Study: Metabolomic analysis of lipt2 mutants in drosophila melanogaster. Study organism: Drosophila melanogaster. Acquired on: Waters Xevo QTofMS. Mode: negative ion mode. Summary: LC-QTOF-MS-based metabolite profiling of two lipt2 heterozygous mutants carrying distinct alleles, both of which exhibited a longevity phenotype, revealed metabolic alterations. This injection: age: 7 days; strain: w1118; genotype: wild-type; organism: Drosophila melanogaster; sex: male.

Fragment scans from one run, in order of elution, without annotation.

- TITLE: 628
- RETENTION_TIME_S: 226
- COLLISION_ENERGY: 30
#mz;rel. int.
59.0140;322
88.0416;71
96.9841;71
102.9579;71
104.9621;71
112.9820;143
115.0088;71
119.0312;71
121.0352;107
123.0478;726
126.9994;214
148.0361;357
149.0487;762
150.0579;1000
151.0681;108
151.9207;107
173.0139;143
188.9784;179
192.0618;464
194.0814;250
202.9950;143
216.9998;214

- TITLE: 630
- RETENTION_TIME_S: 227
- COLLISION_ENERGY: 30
#mz;rel. int.
59.0122;542
78.9636;125
94.5985;83
121.0300;125
123.0449;280
135.0476;125
136.0442;83
148.0498;125
149.0473;1000
150.0598;583
151.0639;83
156.9738;167
160.9780;83
168.8418;83
173.0149;125
174.0506;83
176.0429;83
180.8749;83
184.0816;83
192.0611;386
194.0739;239
202.9770;125

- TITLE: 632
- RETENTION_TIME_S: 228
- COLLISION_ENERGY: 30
#mz;rel. int.
59.0133;1000
92.9255;125
96.9594;125
98.9865;125
102.9546;275
104.9517;125
108.0137;125
112.9884;125
121.0292;312
122.0376;125
123.0509;500
124.0423;125
148.0430;375
149.0432;562
150.0520;875
156.9799;365
173.0106;188
192.0609;625
193.0587;188
194.0775;438
202.9819;259
217.0097;312

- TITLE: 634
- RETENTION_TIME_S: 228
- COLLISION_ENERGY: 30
#mz;rel. int.
59.0130;1000
59.2139;200
102.9577;300
112.9833;763
113.9818;200
121.0253;200
123.0385;699
124.0066;300
127.0011;200
128.0356;200
137.0220;200
141.0080;300
142.9779;300
148.0430;600
149.0411;400
150.0549;602
151.0639;200
156.9874;366
174.9947;500
192.0660;500
194.0813;500
202.9770;314

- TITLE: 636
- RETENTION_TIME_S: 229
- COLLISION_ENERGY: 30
#mz;rel. int.
59.0144;1000
74.1248;143
92.9653;143
102.9517;214
105.2872;143
112.9825;357
113.0290;143
121.0251;214
123.0519;214
145.9418;143
148.0442;143
149.0412;222
150.0572;286
156.9793;357
157.0125;214
164.9153;143
168.8377;214
170.8291;143
174.9857;428
190.8790;143
217.0158;214
880.6501;214

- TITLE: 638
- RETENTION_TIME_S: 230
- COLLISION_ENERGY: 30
#mz;rel. int.
57.1352;154
59.0135;1000
102.0529;154
112.9865;231
113.0322;154
118.9205;154
127.0006;154
132.9925;154
141.0210;154
142.9627;154
149.0490;461
150.0550;231
156.9779;308
159.0036;308
160.9736;154
173.0131;308
174.9972;231
182.9697;154
192.0632;154
194.8852;154
217.0071;231
293.3265;154

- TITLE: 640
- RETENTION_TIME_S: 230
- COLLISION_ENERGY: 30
#mz;rel. int.
59.0120;1000
86.9708;222
94.9379;222
96.0407;222
96.5416;222
102.9456;333
104.9455;333
113.0186;222
116.9751;222
123.0487;222
126.9971;333
129.9793;222
141.0212;333
142.9763;333
149.0467;444
156.9930;667
158.9950;333
168.3068;222
170.8420;222
173.0174;333
174.9972;333
216.9998;778

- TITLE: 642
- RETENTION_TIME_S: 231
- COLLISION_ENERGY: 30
#mz;rel. int.
59.0119;1000
78.9467;107
102.9620;266
112.9851;213
114.2793;107
127.0002;359
141.0099;107
142.5952;53
144.2428;53
145.7850;53
146.7128;53
156.9887;320
158.8969;107
160.9691;107
170.8289;107
180.0737;107
192.0848;107
201.0263;107
202.9953;107
217.0001;426
285.0093;107
845.4554;107

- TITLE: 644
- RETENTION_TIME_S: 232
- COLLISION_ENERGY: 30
#mz;rel. int.
59.0160;1000
102.9579;200
112.9850;400
123.0416;200
127.0504;200
136.4400;200
140.3932;100
142.9627;200
144.5934;100
144.9866;200
145.2115;100
150.0622;300
150.4453;100
156.9768;200
170.8420;200
172.8350;200
174.9994;300
194.8649;300
202.9823;300
216.9994;200
255.2347;200
374.9946;300

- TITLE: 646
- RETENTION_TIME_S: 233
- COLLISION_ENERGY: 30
#mz;rel. int.
59.0138;1000
68.9936;143
92.9134;143
96.9527;143
102.9548;143
112.9883;143
117.0097;143
118.9274;143
134.8670;143
141.0171;357
145.0094;143
149.0217;143
150.0645;143
156.9887;286
159.0049;143
168.8300;143
172.8276;143
173.0183;322
175.7403;143
180.7552;143
188.9784;143
216.9991;539

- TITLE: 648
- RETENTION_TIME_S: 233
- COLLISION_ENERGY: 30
#mz;rel. int.
59.0153;1000
78.9617;292
96.9626;263
102.9611;263
112.9783;351
118.9862;175
123.0588;175
141.0174;175
142.9686;263
143.7332;88
144.4333;88
148.5694;88
156.9837;424
172.8235;175
173.0085;526
194.0853;175
204.8922;175
217.0089;175
219.9843;175
296.5985;175
399.7859;175
401.1185;175

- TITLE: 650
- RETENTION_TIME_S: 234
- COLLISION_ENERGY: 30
#mz;rel. int.
59.0140;1000
78.9615;234
94.9256;93
102.9516;93
112.9850;93
127.0011;93
128.5665;47
138.2381;47
139.4109;47
139.7929;47
141.0251;140
141.4318;47
146.9702;93
156.9766;187
173.0008;234
175.0052;140
188.9959;93
202.9870;187
216.9998;280
226.2344;93
294.0901;140
428.5032;93

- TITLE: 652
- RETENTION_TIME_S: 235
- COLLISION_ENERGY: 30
#mz;rel. int.
59.0145;818
78.9636;182
92.9330;273
101.0150;182
112.9881;273
119.0313;273
127.0042;182
129.5893;91
136.9182;182
141.5147;91
143.6875;91
144.4714;91
144.6696;91
156.9850;818
161.2311;91
162.3926;91
170.8413;182
173.0065;364
192.9692;182
202.9937;364
217.0110;1000
266.8446;182

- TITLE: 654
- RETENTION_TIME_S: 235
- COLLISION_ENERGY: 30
#mz;rel. int.
59.0156;1000
78.9579;154
86.0658;154
102.9637;308
112.9850;154
126.3263;77
126.9971;154
128.9550;154
129.0446;154
130.9537;154
142.9683;231
156.9870;385
172.8335;231
173.0211;231
174.9998;308
180.9605;154
202.9775;154
216.9975;350
218.0094;154
231.9825;154
346.9819;154
426.8779;154

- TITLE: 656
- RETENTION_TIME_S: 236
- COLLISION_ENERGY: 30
#mz;rel. int.
59.0125;1000
73.0294;170
102.9644;340
104.9485;170
112.9917;170
127.0046;340
129.9726;255
144.9972;170
149.3044;85
152.2705;85
153.6348;85
154.3978;85
156.9855;340
159.0090;170
160.9760;255
164.9147;170
174.9892;340
188.9785;255
202.9889;765
203.9855;170
217.0125;595
218.0141;170

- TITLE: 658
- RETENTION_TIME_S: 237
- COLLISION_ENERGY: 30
#mz;rel. int.
59.0142;1000
89.0258;133
115.0124;133
119.0412;133
121.8210;67
122.7745;67
125.4513;67
136.8106;67
141.0195;200
142.9643;200
143.0348;133
144.5247;67
146.3367;67
156.9967;133
158.9969;133
173.0194;133
217.0031;333
277.9720;133
312.8660;133
371.3136;133
522.9398;133
876.7915;133

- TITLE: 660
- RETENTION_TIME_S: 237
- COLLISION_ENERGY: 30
#mz;rel. int.
59.0174;1000
102.9579;142
104.9554;142
127.0063;214
139.4632;71
140.5210;71
141.0080;214
142.5952;71
145.5478;71
146.5440;71
156.9803;558
170.8085;142
173.0125;285
174.9850;214
177.0285;142
188.9741;142
202.9951;214
203.9720;142
216.9976;427
294.0881;142
735.1870;142
867.7705;142

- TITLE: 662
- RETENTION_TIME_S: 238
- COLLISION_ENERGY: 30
#mz;rel. int.
59.0139;1000
92.9326;166
109.0639;111
114.9949;111
118.4785;55
119.0333;166
119.6476;55
121.4644;55
124.3602;55
124.8131;55
125.6716;55
126.9899;111
129.9743;166
144.3990;111
156.9848;111
158.9871;166
168.8405;222
173.0149;111
180.8571;111
202.9934;166
217.0044;332
317.7696;111

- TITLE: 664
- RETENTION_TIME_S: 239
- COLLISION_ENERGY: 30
#mz;rel. int.
59.0157;1000
85.0279;125
87.0063;188
102.9516;250
112.9837;188
128.4874;62
131.0658;125
131.5889;62
138.5588;62
140.4909;62
141.0191;188
142.9741;125
143.3609;62
144.2200;62
149.7075;62
156.9887;125
168.8377;125
173.0188;312
174.9903;438
202.9953;125
217.0131;625
414.0658;125

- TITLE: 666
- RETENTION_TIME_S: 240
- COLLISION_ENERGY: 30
#mz;rel. int.
59.0144;1000
71.0145;182
71.0493;182
73.0317;182
96.9625;182
102.9561;273
112.9829;364
114.9579;182
115.0010;273
127.6767;91
129.0090;182
129.9726;182
132.9963;182
156.9754;364
157.0125;182
172.9274;182
173.0110;182
174.9851;182
202.9840;273
217.0019;727
335.9697;182
495.5789;182

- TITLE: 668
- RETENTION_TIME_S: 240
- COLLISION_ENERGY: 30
#mz;rel. int.
59.0163;1000
71.0113;122
86.9826;122
89.0258;122
102.9657;183
104.9554;183
115.0061;122
118.9241;122
132.9851;122
137.5495;122
156.9770;366
158.9967;122
172.8572;122
173.0049;427
174.9851;122
201.0134;122
202.9908;122
217.0017;488
222.0480;122
230.9937;183
560.1435;122
714.2919;122

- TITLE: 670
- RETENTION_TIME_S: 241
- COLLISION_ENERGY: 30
#mz;rel. int.
59.0136;1000
60.0144;125
72.0169;125
72.9950;312
78.9692;125
86.0527;188
96.9594;125
100.0806;125
100.9670;125
102.9451;125
112.9850;125
114.9988;188
116.0722;125
156.9885;250
158.9930;125
173.0155;188
188.9654;125
202.9823;188
216.9966;188
217.8598;125
219.6461;125
220.8784;125

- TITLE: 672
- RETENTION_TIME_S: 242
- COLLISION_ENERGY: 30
#mz;rel. int.
59.0129;1000
71.0168;98
78.9581;147
92.4986;98
92.9318;98
102.9579;98
112.9750;98
114.9969;245
141.0174;98
156.9820;245
162.9702;98
170.9696;98
172.9863;98
173.0213;245
174.9888;294
202.9852;196
216.9973;245
218.9743;98
230.9600;98
272.9540;147
540.0444;784
541.0227;196

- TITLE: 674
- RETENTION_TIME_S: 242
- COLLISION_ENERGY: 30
#mz;rel. int.
59.0137;193
72.9965;35
115.0033;88
133.0092;88
145.0032;26
156.9823;60
170.8299;35
173.0028;26
174.9932;26
188.9937;26
206.9300;35
210.9874;26
217.0016;42
272.9492;77
328.0506;35
346.0560;61
408.0392;35
426.0466;26
427.0150;26
448.0017;26
540.0547;1000
541.0682;175

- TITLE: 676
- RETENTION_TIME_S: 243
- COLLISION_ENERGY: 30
#mz;rel. int.
59.0158;41
71.0098;41
72.9944;15
78.9643;12
115.0045;65
133.0094;59
158.9168;24
272.9568;59
328.0473;83
346.0551;68
408.0089;65
426.0300;80
463.9744;12
540.0536;1000
541.0605;200
542.0465;47
562.0392;68
563.0143;12
578.0086;38
638.0065;15
660.0365;12

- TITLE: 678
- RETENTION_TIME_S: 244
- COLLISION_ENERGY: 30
#mz;rel. int.
59.0116;20
71.0110;35
72.9900;13
115.0034;55
133.0136;22
158.9228;15
210.9995;15
272.9539;46
328.0518;51
329.0523;12
346.0555;64
408.0127;64
426.0275;69
448.0087;13
540.0562;1000
540.4420;12
541.0626;217
542.0684;56
544.0268;11
562.0436;45
578.0085;40

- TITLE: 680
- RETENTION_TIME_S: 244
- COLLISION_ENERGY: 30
#mz;rel. int.
59.0127;15
71.0123;32
72.9948;15
115.0011;58
133.0134;37
210.9984;19
272.9552;51
328.0490;68
346.0537;48
408.0121;42
426.0181;64
540.0574;1000
541.0602;176
542.0704;44
543.0760;11
562.0354;42
578.0219;23

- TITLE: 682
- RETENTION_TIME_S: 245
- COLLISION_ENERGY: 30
#mz;rel. int.
71.0133;57
72.9946;22
89.0286;10
115.0027;53
133.0132;36
158.9287;14
272.9614;52
328.0462;77
329.0471;10
346.0520;53
408.0100;77
426.0271;76
540.0555;1000
541.0560;219
542.0688;50
543.0593;10
544.8400;10
562.0370;29
563.0576;10
578.0047;21
638.0002;11
662.1516;10

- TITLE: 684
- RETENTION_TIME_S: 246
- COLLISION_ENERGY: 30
#mz;rel. int.
59.0152;27
71.0129;51
72.9931;29
115.0025;86
133.0146;75
194.0772;12
272.9626;44
328.0487;80
346.0641;39
408.0183;75
426.0234;65
540.0554;1000
541.0534;179
542.0742;48
543.0280;15
562.0475;48
563.0355;19
578.0242;36

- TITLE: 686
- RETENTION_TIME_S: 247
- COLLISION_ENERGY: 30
#mz;rel. int.
59.0159;38
71.0120;86
72.9872;16
115.0033;162
133.0130;102
134.0402;16
158.9289;16
173.0099;28
194.0804;57
217.0100;20
272.9531;61
328.0433;57
346.0631;61
408.0141;73
426.0138;110
463.9871;20
540.0572;1000
541.0618;154
542.0472;61
542.6992;17
562.0293;57
578.0119;49

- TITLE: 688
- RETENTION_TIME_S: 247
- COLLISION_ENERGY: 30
#mz;rel. int.
59.0137;157
71.0124;86
72.9882;31
78.9581;24
115.0019;133
133.0129;165
156.9871;24
174.9867;24
188.9747;31
194.0815;228
210.9991;24
216.9995;39
328.0455;94
346.0701;47
356.1389;39
408.0093;78
426.0280;110
540.0544;1000
541.0652;193
542.0671;67
562.0605;71
578.0038;39

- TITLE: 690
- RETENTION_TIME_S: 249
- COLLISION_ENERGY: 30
#mz;rel. int.
59.0121;318
68.9958;49
71.0129;165
72.9910;49
100.9795;49
114.9987;49
123.0415;49
132.9998;49
136.9885;49
142.9701;49
145.0183;73
156.9885;49
168.8582;49
172.8276;49
194.0815;1000
217.0072;171
272.9461;73
346.0453;73
356.1444;147
540.0591;807
541.0588;220
562.0342;73

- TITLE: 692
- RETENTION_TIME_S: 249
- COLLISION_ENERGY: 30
#mz;rel. int.
59.0134;444
60.0168;74
102.9642;74
106.0556;74
113.0006;99
115.0063;185
123.0555;111
127.0109;111
133.0118;160
141.0151;111
155.9479;111
156.9947;148
159.0050;111
175.0026;111
194.0796;1000
195.0948;141
217.0063;185
356.1105;111
356.1670;100
540.0549;741
541.0524;111
562.0718;111

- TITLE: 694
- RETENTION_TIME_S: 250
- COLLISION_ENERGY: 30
#mz;rel. int.
59.0111;888
60.0143;100
71.0084;100
72.9911;200
78.9578;100
87.0567;100
102.9642;100
104.9457;100
108.0497;100
114.9986;150
122.9997;100
124.9426;150
126.9928;100
141.0170;100
156.9779;200
159.0005;100
172.8340;150
194.0820;1000
195.0867;300
216.9977;300
540.0599;550
541.0552;200

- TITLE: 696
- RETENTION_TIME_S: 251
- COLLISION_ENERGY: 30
#mz;rel. int.
59.0145;1000
60.0166;188
87.0150;125
92.9268;188
96.9644;188
114.0420;125
115.0025;250
116.9958;125
123.0415;125
125.8569;125
127.0041;125
133.0181;188
140.9908;125
143.9953;125
145.0074;188
155.0006;125
156.9876;438
159.0029;188
194.0880;312
202.9906;188
217.0016;375
540.0560;312

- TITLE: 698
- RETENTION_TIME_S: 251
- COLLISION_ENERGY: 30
#mz;rel. int.
59.0152;1000
102.9573;250
112.9852;277
114.9719;125
115.0087;125
119.0411;125
127.0005;250
130.5943;62
131.8070;62
133.0071;125
145.0051;125
156.9779;250
158.9888;125
168.8375;125
173.0153;187
175.0096;125
188.9784;250
194.0893;375
217.0046;562
540.0500;375
541.0645;125
775.9809;125

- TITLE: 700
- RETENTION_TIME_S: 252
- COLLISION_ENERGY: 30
#mz;rel. int.
59.0140;1000
78.9596;150
86.0623;100
94.9378;100
102.9554;223
112.9784;100
113.0085;100
125.0220;100
129.0269;100
141.0155;300
156.9824;250
158.9888;100
162.4164;100
170.8375;100
172.8233;100
179.0460;100
182.8585;100
188.9607;100
194.0909;200
216.9901;150
357.1156;100
538.0400;100

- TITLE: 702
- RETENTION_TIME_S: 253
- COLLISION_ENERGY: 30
#mz;rel. int.
59.0117;1000
113.0255;135
115.0004;203
126.9897;135
141.0184;271
142.9610;203
145.0051;135
152.9595;135
161.0016;135
168.8334;135
170.8328;203
173.0151;135
174.8252;135
174.9825;203
178.9780;135
194.0696;203
201.9887;135
217.0059;271
376.0870;135
426.0301;135
540.0550;203
787.8148;135

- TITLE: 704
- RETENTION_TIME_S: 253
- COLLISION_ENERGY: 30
#mz;rel. int.
59.0127;1000
60.0143;133
102.9549;333
118.9100;133
118.9691;200
126.9791;133
127.0041;133
145.0088;200
146.9732;133
149.0220;133
150.3129;67
155.9576;133
161.1141;133
173.0025;133
174.9886;200
192.1113;133
194.0880;733
198.9908;133
199.6308;133
202.9791;200
217.0032;467
451.8314;133

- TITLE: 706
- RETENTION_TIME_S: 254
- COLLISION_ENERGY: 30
#mz;rel. int.
59.0162;1000
61.4919;143
68.9906;143
78.9580;143
86.0593;143
92.9286;143
102.9591;214
112.9827;286
127.0010;214
128.0401;214
128.9729;143
145.0010;286
155.9417;143
158.9928;143
160.9976;214
165.0391;214
173.0134;357
174.9910;214
194.0870;286
195.0863;214
217.0029;714
540.0640;214

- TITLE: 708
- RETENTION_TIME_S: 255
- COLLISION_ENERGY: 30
#mz;rel. int.
59.0160;1000
86.9235;111
87.0091;111
102.9546;111
103.0415;111
112.9816;111
136.9475;111
141.0208;167
144.9905;111
147.9747;111
172.8271;167
174.9929;111
187.0094;111
194.0820;333
214.9775;111
217.0066;333
232.9826;111
290.5360;111
540.0756;111
610.8580;167
619.7281;111
619.9774;111

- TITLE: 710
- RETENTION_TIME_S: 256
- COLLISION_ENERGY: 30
#mz;rel. int.
59.0122;1000
70.0321;154
71.2011;154
89.0343;231
92.9264;308
101.0244;154
104.9589;154
112.9904;308
126.9978;308
145.0053;231
156.9894;385
162.4688;154
168.8375;154
173.0273;231
176.9735;154
188.9783;231
194.0872;461
203.0085;231
216.9983;688
292.9019;154
341.0906;231
540.0405;154

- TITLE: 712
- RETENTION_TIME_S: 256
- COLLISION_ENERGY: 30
#mz;rel. int.
59.0157;1000
68.9958;122
96.9684;122
112.9819;122
131.7779;122
132.9998;122
141.0193;183
142.9512;123
143.0517;183
143.1939;61
146.9700;122
156.9807;183
159.0046;122
164.9393;122
173.0122;305
174.9893;122
188.9607;122
202.9906;122
217.0043;488
255.2145;122
272.9485;122
737.2075;122

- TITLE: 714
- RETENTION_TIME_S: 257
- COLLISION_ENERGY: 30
#mz;rel. int.
59.0124;1000
102.9644;91
104.9811;91
112.9849;91
113.0253;91
140.9940;91
144.9706;91
156.9842;273
165.0979;91
168.8375;91
170.8453;136
173.0196;182
174.9759;91
175.0051;140
188.9957;182
194.0800;136
199.0087;91
202.9946;91
216.9992;136
229.0707;91
237.0891;91
332.9817;91

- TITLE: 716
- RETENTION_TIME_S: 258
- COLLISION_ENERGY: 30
#mz;rel. int.
59.0125;1000
60.0244;200
65.1107;200
92.9304;300
96.9747;200
102.9591;400
112.9819;300
130.3191;100
142.9641;300
144.9971;200
156.9932;300
159.0145;300
170.8359;400
172.8316;200
173.0127;300
174.8129;300
174.9768;447
176.9271;200
180.9722;200
186.9616;200
217.0055;500
482.8482;200

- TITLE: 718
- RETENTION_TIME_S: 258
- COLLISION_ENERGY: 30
#mz;rel. int.
59.0119;1000
102.9546;170
112.9846;255
120.1751;85
125.1887;85
127.0004;255
129.0157;170
132.9706;170
148.3374;85
156.9767;255
160.9614;170
173.0153;255
174.9678;170
192.9641;255
202.9853;632
217.0088;595
230.9938;170
240.0221;170
413.6558;170
538.6863;170
650.7375;170
778.5497;170

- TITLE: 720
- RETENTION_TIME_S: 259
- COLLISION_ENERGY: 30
#mz;rel. int.
59.0103;1000
75.5039;281
78.9663;281
104.9589;281
112.9889;562
121.6879;140
128.4370;140
128.7174;140
129.7697;140
134.0437;281
141.0102;702
145.0088;421
156.9767;842
158.9247;281
158.9892;562
169.9768;281
172.8274;281
174.9849;281
177.0111;281
217.0056;983
321.2881;281
366.9293;281

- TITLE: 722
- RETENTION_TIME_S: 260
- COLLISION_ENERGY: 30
#mz;rel. int.
59.0149;1000
78.9589;267
102.9609;200
112.9830;400
115.0060;133
139.7178;67
142.1941;67
142.2849;67
142.9663;133
145.0101;333
156.9835;467
172.8276;133
172.9861;133
176.9021;133
202.9821;200
217.0034;533
217.5556;133
230.8442;133
244.9983;133
260.9537;133
464.9406;133
540.0458;333

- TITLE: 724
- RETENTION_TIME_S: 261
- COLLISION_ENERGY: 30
#mz;rel. int.
55.5334;143
59.0127;1000
97.0745;143
102.9546;286
112.9951;214
118.9203;143
131.0000;143
138.8755;143
145.0320;143
156.9769;286
158.9807;143
170.8412;143
173.0142;286
188.9819;143
217.0045;357
218.8992;143
232.9876;143
242.9533;143
250.1501;143
284.6875;143
384.0980;143
426.0170;143

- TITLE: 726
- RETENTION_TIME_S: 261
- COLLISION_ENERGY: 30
#mz;rel. int.
59.0150;1000
78.9624;222
94.9225;111
96.9716;111
102.9591;167
112.9902;167
119.0311;111
127.0061;167
141.0173;111
144.9940;111
151.0133;111
156.9735;278
158.9807;111
160.9690;111
164.9226;111
170.8317;278
173.0155;500
173.9795;111
175.0053;111
201.0126;111
202.9773;111
216.9969;278

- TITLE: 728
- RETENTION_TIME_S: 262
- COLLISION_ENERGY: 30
#mz;rel. int.
59.0142;1000
71.0084;105
75.1681;105
86.0626;105
102.9609;105
112.9880;158
132.7842;53
138.5064;53
141.0153;211
144.9971;105
156.9883;211
168.8292;105
170.8412;105
173.0129;158
176.0344;105
180.3421;105
184.0600;105
189.0048;105
202.9860;105
217.0066;260
224.9010;105
321.4750;105

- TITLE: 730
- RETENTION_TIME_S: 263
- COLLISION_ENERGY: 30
#mz;rel. int.
50.8961;118
59.0127;1000
59.7941;118
92.9285;118
96.9624;118
99.0080;118
102.9516;177
112.9869;351
126.9969;118
130.9423;118
141.0230;186
145.0106;177
156.9866;177
158.9965;118
171.0028;118
172.8358;118
173.0107;118
174.9806;118
187.9948;118
191.2225;177
202.9886;177
216.9996;177

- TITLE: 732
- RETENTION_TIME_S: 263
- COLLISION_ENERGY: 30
#mz;rel. int.
59.0155;1000
92.9407;182
102.9546;364
112.9915;818
119.0348;182
127.0048;182
132.9815;182
142.9656;182
144.9940;182
156.9832;636
158.9905;364
161.0096;182
168.9982;182
170.8375;273
173.0123;364
174.9862;364
179.0417;182
181.0320;182
187.0009;182
202.9946;182
217.0014;818
260.9793;182

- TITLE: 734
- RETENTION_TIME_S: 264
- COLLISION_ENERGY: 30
#mz;rel. int.
59.0139;1000
59.8230;222
102.9156;222
112.9915;222
113.0253;222
121.7299;111
127.0004;333
129.9608;222
141.0287;222
145.0030;333
146.9535;602
151.0016;222
156.9836;444
160.9820;222
170.8347;333
170.9406;222
174.9904;444
180.8787;222
188.9998;333
202.9760;444
217.0000;667
540.0550;333

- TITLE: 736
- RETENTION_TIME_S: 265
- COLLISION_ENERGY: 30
#mz;rel. int.
59.0120;1000
78.9580;255
84.8465;170
96.9716;170
104.9516;170
112.9893;680
116.9718;170
127.0076;170
129.0197;255
129.0923;170
132.9776;170
141.0189;331
143.9879;170
154.0552;170
155.9535;170
156.9829;340
159.0046;170
170.8328;255
172.8292;255
173.0160;340
202.9830;340
217.0023;510

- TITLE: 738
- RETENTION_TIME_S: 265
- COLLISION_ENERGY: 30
#mz;rel. int.
59.0151;1000
59.9311;67
68.9982;267
112.9844;267
118.9895;133
119.1314;133
127.0083;333
143.0084;133
145.0074;200
156.9843;333
168.8375;133
170.8453;200
172.8274;133
173.0111;200
175.0033;400
180.9640;133
186.0913;133
189.0021;200
202.9968;200
217.0158;267
290.9912;133
540.0273;200

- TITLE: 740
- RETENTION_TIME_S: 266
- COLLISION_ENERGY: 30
#mz;rel. int.
59.0170;1000
68.9904;182
96.9716;182
112.9897;713
116.9887;182
120.2758;182
141.0022;182
142.9588;182
145.0051;182
156.9848;545
168.8460;273
170.8492;182
173.0168;636
178.8806;182
180.8532;182
188.9871;182
202.9868;455
217.0016;545
231.0081;182
266.5284;182
266.7930;182
286.9441;182

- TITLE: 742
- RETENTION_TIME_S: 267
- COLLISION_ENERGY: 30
#mz;rel. int.
59.0128;833
67.0120;167
68.9922;250
99.0557;167
102.9644;167
104.9714;167
109.0803;167
109.6900;167
112.9852;1000
118.9135;167
141.0153;250
145.0012;250
156.9795;583
158.9928;167
169.0061;167
173.0103;500
174.9846;333
176.9946;167
180.9535;250
202.9751;250
217.0040;500
240.9582;250

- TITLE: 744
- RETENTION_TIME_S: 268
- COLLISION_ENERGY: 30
#mz;rel. int.
59.0131;1000
68.9948;889
84.8612;111
99.0806;111
102.9546;111
110.9455;111
112.9860;944
126.9928;111
128.9656;111
145.0092;111
156.9824;278
170.9364;111
173.0151;111
174.9849;111
176.8812;111
176.9949;111
188.9718;167
202.9842;278
217.0023;444
218.9041;111
225.4435;111
261.1278;111

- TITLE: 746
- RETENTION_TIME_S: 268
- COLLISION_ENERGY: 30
#mz;rel. int.
59.0153;455
68.9976;727
69.9947;91
78.9612;182
89.0163;91
92.9254;91
112.9832;1000
120.0500;91
130.9595;182
142.9739;91
145.0053;273
156.9744;136
170.8309;136
173.0069;91
174.9505;91
174.9923;416
178.8678;91
188.9957;91
202.9821;91
204.0805;91
216.9973;273
286.2510;91

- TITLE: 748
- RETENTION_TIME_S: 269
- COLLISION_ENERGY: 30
#mz;rel. int.
54.9830;74
59.0132;447
68.9956;849
78.9578;74
86.9915;74
96.9683;112
104.9390;74
112.9848;1000
127.9991;74
128.0318;74
149.2500;37
156.9706;112
158.9928;74
182.9651;74
196.9437;74
202.9948;298
248.9488;74
262.5229;74
266.9584;74
274.0596;74
322.3393;74
831.5463;74

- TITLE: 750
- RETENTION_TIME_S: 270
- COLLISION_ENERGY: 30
#mz;rel. int.
59.0100;148
68.9975;537
78.9664;74
86.0540;49
92.9317;99
108.0169;49
112.9863;1000
113.1397;49
118.9197;49
141.0168;74
142.9553;49
145.0128;49
156.9744;74
160.9924;99
173.0137;99
174.8335;49
174.9777;74
180.9640;49
188.9726;74
200.9430;74
217.0043;345
248.9670;74

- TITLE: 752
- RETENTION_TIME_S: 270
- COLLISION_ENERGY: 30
#mz;rel. int.
59.0149;292
68.9935;1000
70.8299;83
78.9651;125
92.9286;83
96.9593;83
99.0459;83
102.9554;208
112.9842;1000
113.9811;83
127.0148;83
141.0189;125
145.0053;125
156.9814;340
158.9825;125
173.0161;167
175.0021;208
180.9467;125
188.9677;250
202.9850;167
204.0060;125
216.9994;167
